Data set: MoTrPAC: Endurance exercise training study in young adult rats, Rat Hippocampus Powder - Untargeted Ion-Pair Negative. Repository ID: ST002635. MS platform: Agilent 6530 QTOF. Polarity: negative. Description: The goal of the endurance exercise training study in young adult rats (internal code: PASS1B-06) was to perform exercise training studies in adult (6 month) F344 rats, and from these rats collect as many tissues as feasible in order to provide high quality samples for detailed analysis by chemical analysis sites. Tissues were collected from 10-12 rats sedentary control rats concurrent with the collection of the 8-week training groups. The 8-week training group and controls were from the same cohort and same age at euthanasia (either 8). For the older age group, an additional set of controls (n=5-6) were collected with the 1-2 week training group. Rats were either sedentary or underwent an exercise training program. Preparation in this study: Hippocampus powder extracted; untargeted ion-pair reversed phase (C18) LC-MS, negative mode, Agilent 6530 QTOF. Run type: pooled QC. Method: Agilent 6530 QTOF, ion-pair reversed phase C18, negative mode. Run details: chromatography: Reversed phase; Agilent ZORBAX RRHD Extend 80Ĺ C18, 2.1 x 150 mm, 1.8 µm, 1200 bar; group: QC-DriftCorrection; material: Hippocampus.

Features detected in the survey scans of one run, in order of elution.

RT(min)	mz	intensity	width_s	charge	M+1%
16.20	413.267	2.9e3	5	1	36
16.20	889.586	1.8e3	12	-	-
16.20	732.453	1.1e3	10	-	-
16.22	416.242	4.5e3	7	-	-
16.22	533.207	3.7e3	9	1	36
16.22	717.505	2.4e3	6	1	43
16.22	971.725	2.3e3	5	1	49
16.22	749.493	2.0e3	7	1	60
16.22	939.737	1.9e3	4	1	52
16.22	720.478	1.7e3	6	-	-
16.22	949.881	1.6e3	9	1	84
16.22	837.445	1.6e3	5	1	49
16.22	618.186	1.6e3	7	-	-
16.22	886.603	1.4e3	9	-	-
16.22	613.527	1.2e3	6	-	-
16.22	1027.860	1.1e3	6	1	79
16.23	530.233	4.4e3	8	1	28
16.23	752.467	3.9e3	5	1	40
16.23	611.544	3.6e3	9	1	44
16.23	527.258	3.3e3	8	1	27
16.23	463.160	2.9e3	7	1	25
16.23	940.000	2.9e3	7	-	-
16.23	615.210	2.3e3	8	1	28
16.23	536.182	1.9e3	9	-	-
16.23	755.442	1.9e3	7	1	36
16.23	612.236	1.9e3	8	1	32
16.23	1038.019	1.5e3	44	-	-
16.23	339.200	1.4e3	21	-	-
16.23	934.533	1.2e3	8	-	-
16.23	824.606	1.2e3	34	-	-
16.23	429.210	1.1e3	6	-	-
16.23	621.158	1.1e3	4	-	-
16.25	1062.017	2.8e3	6	-	-
16.25	1026.198	2.2e3	6	-	-
16.25	761.414	1.3e3	6	-	-
16.25	762.420	1.2e3	5	-	-
16.27	365.259	1.9e3	7	-	-
16.27	645.496	1.1e3	6	-	-
16.28	898.508	1.4e3	23	-	-
16.28	651.078	1.1e3	20	-	-
16.30	719.246	5.4e3	7	1	23
16.30	974.178	2.8e3	7	1	39
16.32	804.225	5.3e3	6	1	23
16.32	634.270	4.7e3	7	1	31
16.32	1059.157	2.7e3	7	1	38
16.32	889.201	2.7e3	7	1	38
16.32	546.317	2.6e3	6	1	41
16.32	1144.134	2.3e3	6	1	29
16.32	810.492	1.2e3	39	-	-
16.32	631.296	1.2e3	7	-	-
16.33	435.288	1.5e3	6	-	-
16.33	418.299	1.5e3	6	-	-
16.33	578.349	1.3e3	6	-	-
16.33	852.505	1.2e3	10	-	-
16.35	882.516	1.1e3	28	1	75
16.37	269.249	1.8e3	10	-	-
16.38	629.446	1.3e3	5	-	-
16.38	807.623	1.2e3	14	-	-
16.40	569.358	1.7e3	9	-	-
16.40	492.319	1.5e3	13	1	53
16.40	935.536	1.4e3	12	-	-
16.42	1081.719	5.7e3	60	-	-
16.42	444.316	2.3e3	6	1	47
16.42	1040.038	2.3e3	20	-	-
16.42	1049.012	1.5e3	7	2	104
16.42	824.593	1.2e3	8	-	-
16.42	396.146	1.1e3	76	-	-
16.43	445.367	1.8e3	5	-	-
16.43	112.986	1.4e3	7	-	-
16.45	889.522	2.7e3	11	1	49
16.45	486.876	2.4e3	55	-	-
16.45	1122.996	1.6e3	44	1	29
16.45	443.248	1.5e3	7	-	-
16.45	1124.208	1.3e3	38	-	-
16.45	826.496	1.2e3	10	-	-
16.47	392.241	2.0e3	8	-	-
16.47	886.563	1.5e3	23	-	-
16.47	467.287	1.2e3	8	-	-
16.48	1105.471	1.8e3	40	-	-
16.48	599.369	1.6e3	9	1	44
16.48	389.269	1.3e3	10	-	-
16.48	913.580	1.3e3	10	1	84
16.48	596.393	1.2e3	6	-	-
16.50	940.001	2.1e3	22	-	-
16.50	932.533	1.1e3	15	-	-
16.52	861.503	3.1e3	7	1	48
16.52	793.563	1.1e3	10	-	-
16.53	354.226	1.7e3	7	-	-
16.53	1157.986	1.4e3	9	2	115
16.55	1073.010	5.6e3	10	2	101
16.55	1115.499	3.4e3	9	2	96
16.55	269.248	3.0e3	7	-	-
16.55	1094.013	1.8e3	10	2	119
16.55	351.252	1.5e3	8	-	-
16.55	880.505	1.4e3	11	1	60
16.55	545.282	1.2e3	32	-	-
16.57	1083.023	3.4e3	10	2	121
16.57	1033.988	1.6e3	7	-	-
16.57	1040.214	1.5e3	7	-	-
16.57	836.512	1.2e3	23	-	-
